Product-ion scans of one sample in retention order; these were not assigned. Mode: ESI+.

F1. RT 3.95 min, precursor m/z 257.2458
strong (>30%): 85.1063 117.0685 126.0939 127.0781 160.0681 239.1198 239.1782 257.2490
medium (5-30%): 168.1433 178.9266

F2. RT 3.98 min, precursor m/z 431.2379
strong (>30%): 125.0024 163.0784 183.0705 319.1171 384.2314 431.2380
medium (5-30%): 123.1114 231.1331 235.1369 285.0781

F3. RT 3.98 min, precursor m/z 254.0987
strong (>30%): 139.1514 157.9847 172.0988 195.0908 200.0142 213.0581 217.1957 252.1584 254.0973
medium (5-30%): 239.0798

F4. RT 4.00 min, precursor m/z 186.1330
strong (>30%): 101.0634 125.1002 127.0803 144.9874 145.1047 163.1115 175.0572 186.1332
medium (5-30%): 99.0608 139.0763

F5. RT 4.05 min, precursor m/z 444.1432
strong (>30%): 181.0362 188.1450 197.1258 222.0550 224.0551 284.1355 295.2301 352.2352 353.2060 442.1495

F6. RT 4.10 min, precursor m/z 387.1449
strong (>30%): 105.0695 129.0715 207.0821 234.0742 260.1317 297.1051 312.0826 346.0615 354.2718 387.1492

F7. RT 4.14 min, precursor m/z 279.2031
strong (>30%): 149.0296 169.0777 173.0952 176.0898 183.1125 225.1665 261.1844 261.2198 263.2029 279.2045

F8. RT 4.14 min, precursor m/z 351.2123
strong (>30%): 296.2525 351.2143
medium (5-30%): 175.1493 199.0706 250.1137 323.1364 332.2737 333.2984 335.2700 349.2079

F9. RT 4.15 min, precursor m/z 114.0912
strong (>30%): 114.0919
medium (5-30%): 87.0466

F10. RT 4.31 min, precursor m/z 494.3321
strong (>30%): 95.0868 212.1277 240.1539 295.1757 314.2692 315.2692 331.2744 440.2457 476.3182 477.3190

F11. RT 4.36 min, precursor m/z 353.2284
strong (>30%): 353.2277
medium (5-30%): 195.1020 225.0891 293.2151 336.2321 351.1619 351.2134 351.2588

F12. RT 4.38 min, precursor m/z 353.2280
strong (>30%): 353.2307
medium (5-30%): 138.0935 161.0582 250.0447 254.0562 258.9980 295.0869 313.2252 351.1693 351.2071

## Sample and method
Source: Homo sapiens
Mass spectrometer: maXis
Preparation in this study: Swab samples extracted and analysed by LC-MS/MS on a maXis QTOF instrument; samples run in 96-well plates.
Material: skin of right hand
Title: Amazon skin and environmental samples
